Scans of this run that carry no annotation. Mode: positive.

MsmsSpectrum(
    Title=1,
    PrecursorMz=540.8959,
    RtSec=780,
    peaks={133.104: 15, 135.001: 31, 158.966: 19, 200.956: 100, 263.131: 15, 265.967: 23, 301.203: 15, 344.856: 12, 493.381: 13, 538.596: 33}
)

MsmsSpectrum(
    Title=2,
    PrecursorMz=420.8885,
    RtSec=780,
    peaks={158.964: 37, 177.093: 38, 216.925: 100, 226.950: 65, 229.116: 43, 267.263: 43, 277.146: 47, 285.104: 56, 353.270: 37, 419.309: 36}
)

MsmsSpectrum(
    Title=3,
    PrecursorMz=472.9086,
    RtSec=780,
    peaks={129.989: 39, 135.002: 100, 140.961: 34, 146.116: 40, 149.000: 34, 200.955: 56, 207.063: 44, 265.963: 37, 288.901: 49, 420.697: 39}
)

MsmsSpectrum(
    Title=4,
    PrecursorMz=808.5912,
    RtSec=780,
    peaks={150.131: 69, 158.965: 26, 226.951: 77, 401.951: 30, 430.917: 100, 498.902: 31, 540.906: 33, 806.579: 31, 806.660: 64, 808.595: 91}
)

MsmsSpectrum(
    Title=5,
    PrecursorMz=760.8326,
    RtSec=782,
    peaks={184.076: 38, 200.958: 24, 202.985: 19, 216.925: 19, 226.954: 100, 336.931: 19, 352.908: 32, 362.931: 35, 420.894: 26, 717.490: 18}
)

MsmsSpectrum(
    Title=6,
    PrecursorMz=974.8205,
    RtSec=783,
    peaks={226.956: 79, 362.928: 35, 430.919: 100, 498.909: 63, 551.311: 34, 566.894: 56, 630.620: 56, 631.634: 37, 702.866: 52, 908.551: 38}
)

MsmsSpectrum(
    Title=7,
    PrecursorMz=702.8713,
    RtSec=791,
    peaks={137.139: 4, 158.966: 19, 184.076: 55, 200.949: 5, 226.955: 100, 227.957: 6, 294.941: 11, 352.866: 4, 362.931: 41, 430.916: 21}
)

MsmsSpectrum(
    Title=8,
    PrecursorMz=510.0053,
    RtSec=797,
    peaks={184.074: 87, 232.921: 100, 343.199: 48, 408.826: 56, 409.788: 60, 423.256: 50, 431.385: 50, 432.423: 56, 506.360: 51, 508.328: 49}
)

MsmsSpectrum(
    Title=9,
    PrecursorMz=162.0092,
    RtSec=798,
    peaks={117.934: 43, 119.073: 47, 122.950: 45, 133.978: 47, 134.097: 100, 134.945: 42, 140.963: 52, 146.102: 43, 146.128: 47, 149.114: 43}
)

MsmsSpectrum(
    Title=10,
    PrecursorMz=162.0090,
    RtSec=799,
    peaks={97.995: 48, 116.935: 88, 120.083: 100, 133.077: 54, 134.943: 57, 135.107: 52, 145.076: 45, 149.123: 50, 152.954: 52, 155.882: 47}
)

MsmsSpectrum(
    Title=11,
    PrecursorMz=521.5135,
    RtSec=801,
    peaks={367.296: 48, 383.143: 44, 395.487: 93, 424.485: 77, 446.819: 46, 451.487: 71, 452.002: 50, 472.390: 44, 476.826: 67, 507.503: 100}
)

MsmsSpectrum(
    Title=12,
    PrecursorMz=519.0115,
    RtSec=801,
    peaks={328.862: 44, 363.116: 47, 429.494: 37, 433.260: 40, 442.483: 37, 451.495: 53, 464.345: 38, 498.499: 100, 507.514: 61, 507.998: 51}
)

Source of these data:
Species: Homo sapiens
Instrument: maXis
Method: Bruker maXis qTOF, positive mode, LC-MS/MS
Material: sputum
Extract: ethyl acetate then methanol
Clinical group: cystic fibrosis
Title: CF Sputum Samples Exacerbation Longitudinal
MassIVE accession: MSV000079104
